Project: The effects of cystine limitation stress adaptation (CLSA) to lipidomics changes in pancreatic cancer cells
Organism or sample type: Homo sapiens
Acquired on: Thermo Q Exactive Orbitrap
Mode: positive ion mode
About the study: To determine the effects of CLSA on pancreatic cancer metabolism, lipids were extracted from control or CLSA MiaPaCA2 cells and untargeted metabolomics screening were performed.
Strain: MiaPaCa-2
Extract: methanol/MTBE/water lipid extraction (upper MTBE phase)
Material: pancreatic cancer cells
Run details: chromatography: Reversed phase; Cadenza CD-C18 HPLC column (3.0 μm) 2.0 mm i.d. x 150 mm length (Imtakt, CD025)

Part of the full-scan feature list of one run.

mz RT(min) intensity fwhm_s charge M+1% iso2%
688.527 20.62 1.6e6 16 - - -
577.503 20.62 1.2e6 13 - - -
778.613 20.62 9.5e5 14 - - -
805.642 20.62 9.3e5 11 - - -
235.169 20.62 3.9e5 19 - - -
771.569 20.66 5.1e6 21 1 24 -
779.578 20.66 3.2e6 9 - - -
686.572 20.66 2.9e6 9 - - -
850.631 20.66 2.2e6 9 1 49 -
908.621 20.66 1.8e6 11 - - -
791.627 20.66 1.3e6 7 - - -
346.223 20.66 6.8e5 21 - - -
183.102 20.66 3.3e5 40 - - -
836.616 20.70 2.7e6 10 - - -
716.559 20.70 1.2e6 10 - - -
706.539 20.70 1.1e6 15 - - -
141.139 20.70 6.9e5 34 - - -
288.181 20.70 6.2e5 25 - - -
732.589 20.74 4.7e6 10 1 44 -
550.629 20.74 4.7e6 13 1 52 -
766.574 20.74 4.2e6 10 1 57 -
234.134 20.74 1.4e6 37 - - -
278.160 20.74 9.7e5 19 - - -
335.189 20.74 4.3e5 34 - - -
968.703 20.74 3.3e5 16 - - -
782.569 20.79 1.5e6 19 1 54 -
804.589 20.79 1.3e6 11 - - -
392.228 20.79 8.6e5 25 - - -
418.280 20.79 8.5e5 21 - - -
420.259 20.79 8.3e5 25 - - -
404.264 20.79 6.9e5 17 - - -
277.180 20.79 6.4e5 30 - - -
448.291 20.79 4.2e5 24 - - -
690.542 20.83 3.8e6 12 1 32 -
266.160 20.83 9.1e5 23 - - -
452.249 20.83 7.9e5 18 - - -
304.175 20.83 7.7e5 23 - - -
274.165 20.83 4.5e5 28 - - -
406.280 20.83 4.3e5 25 - - -
209.201 20.83 4.0e5 38 - - -
246.133 20.83 4.0e5 15 - - -
145.178 20.83 3.8e5 17 - - -
540.535 20.89 3.6e6 9 - - -
334.186 20.89 3.0e6 59 - - -
694.634 20.89 2.4e6 12 - - -
865.581 20.89 1.9e6 15 - - -
248.149 20.89 1.0e6 21 - - -
652.587 20.89 9.2e5 15 - - -
336.202 20.89 8.2e5 29 - - -
348.202 20.89 4.3e5 22 - - -
216.196 20.89 3.6e5 19 - - -
322.186 20.94 1.8e6 29 - - -
824.613 20.94 1.5e6 9 - - -
153.139 20.94 1.4e6 21 - - -
640.587 20.94 1.4e6 11 - - -
605.550 20.94 1.4e6 19 - - -
549.485 20.94 1.3e6 11 - - -
290.160 20.94 1.1e6 35 - - -
820.584 20.94 1.0e6 17 - - -
436.254 20.94 9.1e5 37 - - -
376.233 20.94 8.5e5 21 - - -
462.306 20.94 7.3e5 17 - - -
420.332 20.94 3.9e5 37 - - -
826.632 20.99 5.2e6 13 1 60 -
626.572 20.99 2.2e6 9 1 47 -
866.654 20.99 1.6e6 9 - - -
890.663 20.99 1.6e6 17 1 88 -
313.273 20.99 1.6e6 9 - - -
311.257 20.99 9.3e5 15 - - -
771.640 20.99 6.5e5 14 - - -
875.720 20.99 5.1e5 14 - - -
642.603 21.02 2.2e6 8 1 52 -
806.605 21.02 1.5e6 15 - - -
262.165 21.02 1.2e6 13 - - -
183.186 21.02 5.1e5 41 - - -
251.185 21.02 3.9e5 30 - - -
784.620 21.05 4.0e6 14 1 66 -
855.694 21.05 1.4e6 7 - - -
812.541 21.08 5.8e5 14 - - -
186.226 21.11 5.6e5 11 - - -
329.005 21.11 4.3e5 43 - - -
833.711 21.15 1.1e6 9 - - -
746.676 21.17 5.1e6 16 - - -
733.621 21.17 5.1e6 9 1 49 -
746.661 21.17 4.3e6 11 - - -
822.600 21.17 3.1e6 16 - - -
816.575 21.17 2.4e6 14 - - -
747.263 21.17 1.8e6 9 - - -
758.097 21.17 1.0e6 7 - - -
186.901 21.17 6.3e5 13 - - -
235.169 21.17 3.6e5 11 - - -
768.586 21.20 4.5e6 13 1 46 -
186.650 21.20 2.4e6 17 - - -
797.591 21.20 1.8e6 13 - - -
847.726 21.20 1.4e6 12 - - -
804.575 21.20 1.2e6 8 - - -
781.593 21.23 4.1e6 14 - - -
771.608 21.23 3.2e6 10 - - -
184.073 21.31 1.5e6 15 - - -
364.256 21.31 5.1e5 21 - - -
742.572 21.35 5.4e6 20 1 47 -
180.146 21.35 2.8e6 11 - - -
721.197 21.35 2.1e6 11 - - -
782.569 21.35 2.0e6 6 - - -
719.968 21.35 1.9e6 11 - - -
180.397 21.35 6.6e5 9 - - -
244.154 21.35 5.9e5 21 - - -
812.615 21.39 5.2e6 11 1 66 -
758.605 21.39 4.0e6 11 1 45 -
792.591 21.39 4.5e5 8 - - -
745.622 21.41 3.1e6 11 - - -
803.664 21.41 2.0e6 12 1 38 -
144.175 21.45 4.9e6 21 - - -
810.636 21.45 2.4e6 15 1 55 -
662.572 21.45 2.1e6 12 - - -
826.595 21.45 1.4e6 9 - - -
406.280 21.45 1.1e6 15 - - -
778.642 21.45 8.7e5 11 - - -
848.652 21.49 1.6e6 16 - - -
890.663 21.49 1.5e6 16 1 57 -
262.165 21.49 1.2e6 23 - - -
306.191 21.49 1.1e6 29 - - -
362.254 21.49 9.4e5 11 - - -
404.264 21.49 9.2e5 22 - - -
374.254 21.49 7.9e5 9 - - -
288.181 21.49 7.6e5 30 - - -
420.259 21.49 7.6e5 20 - - -
348.238 21.49 7.3e5 12 - - -
376.270 21.49 5.8e5 14 - - -
218.139 21.49 5.4e5 16 - - -
266.160 21.49 5.2e5 32 - - -
216.196 21.49 5.1e5 19 - - -
180.138 21.49 5.1e5 16 - - -
794.604 21.49 4.9e5 18 - - -
316.212 21.49 3.3e5 30 - - -
636.556 21.54 3.2e6 12 1 37 -
797.624 21.54 2.3e6 14 - - -
572.525 21.54 7.9e5 14 - - -
436.254 21.54 7.6e5 22 - - -
316.248 21.54 5.9e5 19 - - -
246.134 21.54 5.7e5 40 - - -
378.248 21.54 5.6e5 12 - - -
288.217 21.54 5.6e5 12 - - -
332.207 21.54 5.1e5 26 - - -
290.196 21.54 4.7e5 19 - - -
822.637 21.60 4.5e6 15 1 55 -
706.538 21.60 2.6e6 23 1 46 -
836.613 21.60 1.7e6 15 - - -
766.575 21.60 1.6e6 12 - - -
784.621 21.60 1.0e6 12 - - -
1149.797 21.60 8.2e5 20 1 57 -
836.652 21.60 6.8e5 14 - - -
540.499 21.60 4.2e5 19 - - -
1133.774 21.60 4.0e5 20 - - -
476.322 21.60 3.2e5 22 - - -
548.504 21.65 2.0e6 11 - - -
915.752 21.65 1.2e6 11 - - -
747.576 21.65 4.1e5 14 - - -
235.169 21.65 3.9e5 25 - - -
188.128 21.65 3.3e5 19 - - -
624.556 21.69 4.1e6 14 1 42 -
805.679 21.69 1.6e6 17 1 45 -
726.540 21.69 1.2e6 14 1 34 -
850.668 21.73 5.1e6 16 1 58 -
826.630 21.73 1.6e6 11 - - -
729.562 21.73 1.3e6 20 - - -
448.291 21.73 6.8e5 23 - - -
335.189 21.73 3.9e5 19 - - -
667.671 21.77 4.8e6 11 - - -
758.606 21.77 4.5e6 15 1 50 -
838.632 21.77 3.0e6 13 - - -
548.540 21.77 2.3e6 8 - - -
1132.770 21.77 1.3e6 17 - - -
846.669 21.77 6.9e5 15 - - -
826.572 21.77 6.7e5 18 - - -
810.598 21.83 5.4e6 18 1 50 -
822.600 21.83 4.1e6 13 1 67 -
788.539 21.83 3.9e6 16 1 57 -
688.586 21.83 1.7e6 10 - - -
149.023 21.83 1.3e6 57 - - -
768.590 21.87 3.9e6 14 1 61 -
889.736 21.87 2.7e6 20 1 61 -
197.152 21.87 2.1e6 18 - - -
799.606 21.87 1.9e6 14 2 114 -
848.616 21.87 1.5e6 17 1 26 -
875.720 21.87 1.4e6 15 1 56 -
184.073 21.87 8.8e5 18 - - -
824.693 21.87 5.7e5 17 - - -
197.403 21.87 4.7e5 20 - - -
846.636 21.91 2.2e6 11 - - -
874.667 21.91 1.6e6 9 1 49 -
804.574 21.91 1.2e6 15 - - -
572.525 21.95 3.1e6 12 1 37 -
662.571 21.95 2.4e6 14 - - -
970.719 21.99 3.3e6 24 1 60 18
732.589 21.99 3.3e6 12 - - -
822.636 21.99 3.2e6 12 - - -
170.154 21.99 2.5e6 43 - - -
806.606 21.99 1.6e6 15 1 53 -
720.554 21.99 1.3e6 17 1 51 -
760.585 22.01 4.7e6 23 - - -
731.578 22.01 2.9e6 13 - - -
786.600 22.01 2.8e6 16 1 41 -
863.722 22.01 1.9e6 13 1 58 -
734.570 22.01 1.5e6 29 - - -
758.568 22.01 1.4e6 10 - - -
706.538 22.01 7.2e5 20 - - -
378.300 22.01 3.4e5 26 - - -
784.583 22.07 4.2e6 17 1 46 -
672.592 22.07 3.0e6 11 1 36 -
820.655 22.07 8.4e5 11 - - -
246.170 22.07 7.7e5 30 - - -
794.605 22.07 6.5e5 10 - - -
694.538 22.07 5.8e5 18 - - -
692.559 22.07 5.5e5 21 - - -
230.211 22.07 4.8e5 13 - - -
733.558 22.07 4.6e5 20 - - -
833.650 22.12 8.1e5 18 - - -
144.175 22.18 5.2e6 56 - - -
892.679 22.18 4.2e6 20 1 64 -
808.621 22.18 3.0e6 13 1 46 -
796.585 22.18 2.9e6 13 1 48 -
918.688 22.18 2.2e6 13 - - -
332.243 22.18 9.0e5 17 - - -
346.259 22.18 8.9e5 20 - - -
494.296 22.18 5.3e5 17 - - -
199.181 22.18 4.2e5 86 - - -
688.624 22.23 4.5e6 13 - - -
638.656 22.23 4.4e6 13 - - -
704.655 22.23 3.7e6 10 - - -
798.599 22.23 2.2e6 19 - - -
716.559 22.23 1.7e6 18 - - -
629.550 22.23 1.5e6 13 - - -
717.563 22.23 1.3e6 13 - - -
350.253 22.23 1.1e6 13 - - -
800.613 22.23 9.2e5 16 - - -
215.128 22.23 4.7e5 97 - - -
596.561 22.29 1.5e6 13 - - -
768.551 22.34 3.5e6 18 1 52 8
805.643 22.34 2.5e6 15 1 39 -
819.658 22.34 1.4e6 15 - - -
833.676 22.34 1.3e6 15 1 64 -
186.641 22.34 1.0e6 11 - - -
747.642 22.34 8.8e5 16 - - -
808.666 22.39 2.7e6 21 1 56 18
837.685 22.39 2.0e6 18 1 38 -
804.590 22.39 2.0e6 11 - - -
910.638 22.39 1.8e6 12 1 43 -
192.138 22.39 1.1e6 61 - - -
528.499 22.39 5.9e5 11 - - -
396.223 22.39 4.7e5 15 - - -
288.253 22.39 4.3e5 28 - - -
844.606 22.42 5.0e6 15 1 61 13
568.567 22.42 2.9e6 12 - - -
912.708 22.48 4.8e6 15 1 58 20
680.619 22.48 4.7e6 15 1 41 -
718.574 22.48 4.4e6 19 1 50 -
798.637 22.48 4.2e6 15 1 53 -
746.664 22.48 3.6e6 12 - - -
654.639 22.48 2.2e6 12 - - -
553.520 22.48 1.7e6 15 1 27 -
996.802 22.48 1.5e6 12 1 100 -
854.662 22.48 1.3e6 12 1 42 -
478.301 22.48 1.0e6 19 - - -
918.693 22.48 9.8e5 12 - - -
603.533 22.48 9.2e5 28 - - -
612.594 22.48 8.1e5 19 - - -
825.619 22.48 7.6e5 21 - - -
870.622 22.48 6.9e5 21 - - -
406.244 22.48 6.3e5 53 - - -
510.291 22.48 5.9e5 22 - - -
492.280 22.48 5.5e5 28 - - -
794.605 22.48 5.1e5 34 - - -
466.265 22.48 5.1e5 37 - - -
185.173 22.48 5.0e5 82 - - -
350.181 22.48 4.3e5 41 - - -
506.296 22.48 4.0e5 28 - - -
187.097 22.48 3.6e5 69 - - -
338.342 22.48 3.4e5 31 - - -
550.359 22.48 3.3e5 25 - - -
587.544 22.53 4.8e6 13 - - -
694.635 22.53 3.5e6 13 1 55 -
708.650 22.53 2.5e6 17 1 60 -
643.527 22.53 2.0e6 22 1 36 -
688.588 22.53 1.9e6 10 - - -
209.201 22.53 1.2e6 76 - - -
916.679 22.53 1.2e6 13 - - -
304.176 22.53 1.2e6 90 - - -
244.191 22.53 8.2e5 79 - - -
420.332 22.53 7.2e5 73 - - -
302.233 22.53 7.0e5 20 - - -
850.631 22.53 6.6e5 22 1 79 -
230.175 22.53 6.6e5 19 - - -
320.170 22.53 5.7e5 22 - - -
504.354 22.53 5.4e5 76 - - -
360.202 22.53 4.9e5 47 - - -
319.195 22.53 4.9e5 19 - - -
344.207 22.53 4.1e5 35 - - -
388.342 22.53 4.0e5 54 - - -
390.212 22.53 3.6e5 38 - - -
795.475 22.59 4.0e6 13 - - -
376.233 22.59 2.2e6 70 1 18 -
306.191 22.59 2.1e6 43 - - -
756.636 22.59 1.9e6 17 - - -
364.233 22.59 1.7e6 34 - - -
360.238 22.59 1.7e6 72 - - -
320.207 22.59 1.4e6 70 - - -
346.222 22.59 1.3e6 70 - - -
332.207 22.59 1.2e6 19 - - -
274.165 22.59 1.0e6 22 - - -
334.222 22.59 9.6e5 28 - - -
230.212 22.59 9.3e5 20 - - -
460.291 22.59 8.5e5 20 - - -
180.138 22.59 8.4e5 76 - - -
302.196 22.59 8.2e5 19 - - -
374.217 22.59 7.1e5 22 - - -
308.207 22.59 7.1e5 41 - - -
418.244 22.59 7.1e5 26 - - -
244.227 22.59 7.0e5 22 - - -
659.502 22.59 6.3e5 13 - - -
434.239 22.59 6.1e5 25 - - -
432.260 22.59 6.1e5 22 - - -
350.217 22.59 5.7e5 22 - - -
199.217 22.59 5.6e5 54 - - -
508.312 22.59 5.6e5 20 - - -
292.176 22.59 5.2e5 24 - - -
404.228 22.59 5.0e5 26 - - -
171.102 22.59 4.9e5 73 - - -
388.233 22.59 4.6e5 17 - - -
241.228 22.59 4.5e5 19 - - -
447.347 22.59 4.5e5 63 - - -
366.249 22.59 4.4e5 40 - - -
188.165 22.59 4.0e5 38 - - -
154.142 22.59 4.0e5 29 - - -
438.270 22.59 3.6e5 48 - - -
378.212 22.64 4.1e6 103 1 20 -
958.719 22.64 3.9e6 13 1 49 -
876.684 22.64 2.3e6 22 1 44 -
420.259 22.64 2.1e6 70 - - -
806.605 22.64 1.7e6 16 - - -
336.202 22.64 1.7e6 34 - - -
807.609 22.64 1.6e6 13 - - -
380.228 22.64 1.5e6 24 - - -
436.254 22.64 1.5e6 31 - - -
213.233 22.64 1.4e6 41 - - -
167.154 22.64 1.3e6 64 - - -
452.249 22.64 1.2e6 22 - - -
348.202 22.64 9.6e5 89 - - -
402.249 22.64 9.4e5 70 - - -
316.176 22.64 9.3e5 22 - - -
227.248 22.64 8.9e5 22 - - -
450.270 22.64 7.7e5 24 - - -
363.221 22.64 6.4e5 63 - - -
332.171 22.64 6.4e5 20 - - -
372.238 22.64 5.3e5 41 - - -
272.149 22.64 5.2e5 38 - - -
490.301 22.64 4.9e5 43 - - -
185.201 22.64 4.9e5 31 - - -
181.170 22.64 4.8e5 22 - - -
462.270 22.64 3.3e5 58 - - -
617.512 22.70 5.2e6 19 1 49 -
577.515 22.70 3.7e6 12 1 44 -
339.288 22.70 3.5e6 16 1 23 -
1212.034 22.70 2.1e6 12 1 89 -
595.529 22.70 1.6e6 12 - - -
633.486 22.70 1.4e6 19 - - -
536.343 22.70 8.2e5 70 - - -
419.316 22.70 7.2e5 24 - - -
364.197 22.70 7.1e5 19 - - -
280.176 22.70 5.1e5 40 - - -
596.562 22.75 3.6e6 12 1 41 -
818.591 22.75 3.6e6 19 1 65 13
664.587 22.75 2.8e6 16 1 43 -
813.685 22.75 2.2e6 19 1 55 -
169.086 22.75 1.6e6 338 - - -
749.625 22.75 1.6e6 12 - - -
825.687 22.75 1.5e6 25 - - -
262.165 22.75 1.3e6 266 - - -
680.655 22.75 1.0e6 9 - - -
227.128 22.75 5.6e5 29 - - -
1181.062 22.79 1.5e6 19 - - -
390.249 22.79 1.3e6 70 - - -
234.134 22.79 1.1e6 393 - - -
506.332 22.79 9.5e5 40 - - -
734.570 22.79 8.3e5 22 - - -
404.301 22.79 6.9e5 69 - - -
364.269 22.79 5.2e5 64 - - -
313.273 22.85 4.1e6 22 1 23 -
786.601 22.85 4.1e6 16 1 48 -
551.501 22.85 2.2e6 12 - - -
744.592 22.85 1.3e6 22 1 46 -
408.223 22.85 1.1e6 59 - - -
460.327 22.85 6.9e5 25 - - -
302.160 22.85 5.7e5 31 - - -
591.496 22.90 4.0e6 16 1 38 -
808.622 22.90 2.7e6 13 1 46 -
828.691 22.90 2.6e6 13 1 44 -
776.615 22.90 2.4e6 25 1 57 -
756.590 22.90 2.0e6 16 - - -
434.275 22.90 1.5e6 74 - - -
